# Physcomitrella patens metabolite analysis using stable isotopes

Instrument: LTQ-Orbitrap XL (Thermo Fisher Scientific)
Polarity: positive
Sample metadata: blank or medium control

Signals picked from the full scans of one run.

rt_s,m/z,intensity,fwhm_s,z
3009,710.433,5.1e3,33,-
3011,662.411,1.7e4,51,-
3011,648.396,8.0e3,174,-
3011,572.328,7.5e3,302,-
3011,480.354,5.5e3,13,-
3011,676.464,5.4e3,320,-
3014,389.338,1.5e4,10,-
3014,458.384,1.1e4,186,-
3014,453.235,6.5e3,226,-
3014,664.391,4.8e3,13,-
3014,526.447,4.7e3,20,-
3016,526.483,1.2e4,202,-
3016,390.340,1.0e4,179,-
3016,636.396,8.4e3,772,-
3016,664.464,6.7e3,107,-
3016,632.401,5.4e3,36,-
3019,507.273,1.2e4,416,-
3019,492.353,9.2e3,73,-
3019,436.291,6.9e3,734,-
3019,576.447,6.7e3,49,-
3019,236.157,6.6e3,187,-
3019,560.343,6.0e3,159,-
3019,546.328,5.7e3,36,-
3019,373.098,5.6e3,15,-
3019,528.463,5.4e3,23,-
3019,502.374,5.3e3,20,-
3019,712.573,5.0e3,31,-
3021,693.455,1.9e4,23,1
3021,476.359,1.1e4,54,-
3021,615.466,5.9e3,59,-
3024,397.222,1.5e4,306,-
3026,576.411,1.2e4,142,-
3026,374.346,1.1e4,28,-
3026,565.232,6.0e3,38,-
3026,574.344,5.9e3,59,-
3026,934.346,5.9e3,33,-
3026,702.552,5.8e3,72,-
3026,861.328,5.4e3,36,-
3029,530.405,1.3e4,226,-
3029,320.131,1.1e4,570,-
3029,592.406,9.5e3,69,-
3029,624.360,5.7e3,18,-
3031,588.583,7.6e3,33,-
3031,517.430,7.1e3,56,-
3031,403.163,6.5e3,23,-
3031,676.500,5.8e3,23,-
3034,578.390,1.4e4,129,-
3034,849.577,9.7e3,47,-
3034,382.244,7.7e3,82,-
3034,670.562,6.1e3,30,-
3034,702.480,5.5e3,26,-
3039,577.466,1.5e4,44,-
3039,129.097,1.3e4,319,-
3039,480.254,1.2e4,345,-
3039,548.343,8.4e3,392,-
3039,515.479,7.7e3,26,-
3039,586.504,7.6e3,54,-
3039,602.391,6.1e3,13,-
3039,504.390,5.2e3,20,-
3042,876.605,7.7e3,90,-
3044,778.229,1.1e4,173,-
3044,584.473,1.0e4,10,-
3044,580.515,9.0e3,31,-
3047,500.395,8.5e3,306,-
3047,731.572,7.9e3,21,-
3047,528.463,7.5e3,101,-
3047,518.296,7.4e3,67,-
3047,480.354,7.0e3,26,-
3047,1044.720,6.7e3,70,-
3047,562.432,6.5e3,281,-
3047,694.438,6.1e3,65,-
3047,472.400,5.3e3,56,-
3050,608.437,1.6e4,64,-
3050,486.416,1.5e4,178,-
3050,212.077,1.4e4,211,-
3050,514.411,1.2e4,229,-
3050,650.484,1.1e4,65,-
3050,198.131,9.6e3,39,-
3050,746.577,8.4e3,27,-
3050,560.416,8.4e3,217,-
3050,548.416,7.9e3,204,-
3050,558.349,7.5e3,24,-
3050,572.416,7.5e3,224,-
3050,566.354,7.1e3,237,-
3050,640.614,6.7e3,42,-
3050,580.333,6.7e3,21,-
3050,422.239,6.6e3,95,-
3050,570.437,6.1e3,63,-
3050,792.511,6.1e3,13,-
3050,490.447,5.9e3,67,-
3050,556.421,5.4e3,29,-
3052,648.469,1.6e4,116,-
3052,678.530,1.3e4,11,-
3052,208.134,1.2e4,239,-
3052,505.276,1.2e4,333,-
3052,548.380,1.0e4,144,-
3052,680.535,9.0e3,11,-
3052,634.452,8.9e3,198,-
3052,401.165,8.8e3,252,-
3052,718.548,7.4e3,21,-
3052,642.530,7.0e3,26,-
3052,730.510,6.9e3,59,-
3052,700.500,6.1e3,13,-
3052,478.338,6.0e3,44,-
3052,626.536,5.9e3,27,-
3052,772.557,5.3e3,16,-
3055,540.447,1.8e4,13,-
3055,520.494,1.5e4,190,-
3055,399.219,1.3e4,343,-
3055,534.292,1.0e4,122,-
3055,594.385,9.6e3,217,-
3055,925.271,9.6e3,173,-
3055,620.436,9.1e3,74,-
3055,710.492,7.8e3,29,-
3055,293.112,7.2e3,157,-
3055,544.385,6.0e3,52,-
3055,498.328,5.7e3,44,-
3055,606.349,5.6e3,32,-
3058,564.338,7.7e3,302,-
3058,743.623,6.8e3,47,-
3058,642.567,6.6e3,31,-
3058,374.290,5.5e3,29,-
3060,532.421,1.9e4,63,-
3060,863.593,7.6e3,32,-
3060,453.235,7.0e3,19,-
3060,624.359,7.0e3,32,-
3060,502.374,6.2e3,37,-
3063,464.322,8.4e3,90,-
3063,436.291,7.4e3,24,-
3063,699.597,6.9e3,60,-
3066,718.511,9.7e3,226,-
3066,807.530,8.2e3,19,-
3066,382.244,6.8e3,40,-
3068,630.192,1.8e4,126,-
3068,392.337,1.4e4,19,-
3068,830.599,1.2e4,75,-
3068,562.468,1.1e4,19,-
3068,596.562,9.8e3,307,-
3068,668.583,7.9e3,16,-
3068,476.322,7.7e3,844,-
3068,788.588,7.5e3,43,-
3068,629.482,7.5e3,35,-
3068,422.290,7.4e3,60,-
3068,482.405,6.9e3,21,-
3068,602.390,6.4e3,13,-
3071,536.489,1.5e4,32,-
3071,606.421,1.3e4,100,-
3071,586.468,1.2e4,157,-
3071,962.735,1.2e4,56,-
3071,720.453,9.8e3,104,-
3071,542.478,9.7e3,119,-
3071,198.133,9.5e3,19,-
3071,572.328,8.7e3,211,-
3071,656.546,8.7e3,29,-
3071,762.537,7.5e3,35,-
3071,430.353,7.5e3,43,-
3071,642.494,7.5e3,135,-
3071,532.312,7.4e3,19,-
3071,390.285,7.4e3,78,-
3071,744.599,6.8e3,32,-
3071,565.232,6.6e3,19,-
3071,606.385,6.5e3,50,-
3071,729.571,6.1e3,50,-
3071,434.239,5.8e3,21,-
3071,502.338,5.6e3,27,-
3074,630.494,1.7e4,279,-
3074,676.427,1.2e4,77,-
3074,733.530,1.2e4,64,-
3074,990.767,1.0e4,40,-
3074,344.316,1.0e4,11,-
3074,612.468,9.4e3,40,-
3074,576.338,8.9e3,317,-
3074,670.401,8.1e3,112,-
3074,584.525,7.7e3,19,-
3074,348.238,7.7e3,48,-
3074,444.369,7.3e3,40,-
3074,558.349,6.9e3,46,-
3074,634.380,6.6e3,37,-
3074,790.569,6.5e3,11,-
3074,518.369,6.2e3,37,-
3074,654.567,6.0e3,29,-
3074,404.228,5.6e3,50,-
3076,632.473,1.9e4,88,-
3076,758.578,1.3e4,370,-
3076,592.406,9.4e3,43,-
3076,606.457,8.1e3,24,-
3076,698.557,6.9e3,51,-
3076,422.239,6.7e3,35,-
3076,472.363,5.8e3,43,-
3079,552.484,1.1e4,19,-
3079,608.452,1.1e4,37,-
3079,832.579,1.1e4,158,-
3079,834.558,7.4e3,35,-
3079,744.527,6.6e3,37,-
3082,674.520,1.5e4,352,-
3082,684.614,1.3e4,337,-
3082,818.620,1.0e4,37,-
3082,608.364,9.0e3,478,-
3082,632.401,7.7e3,32,-
3082,580.457,7.7e3,16,-
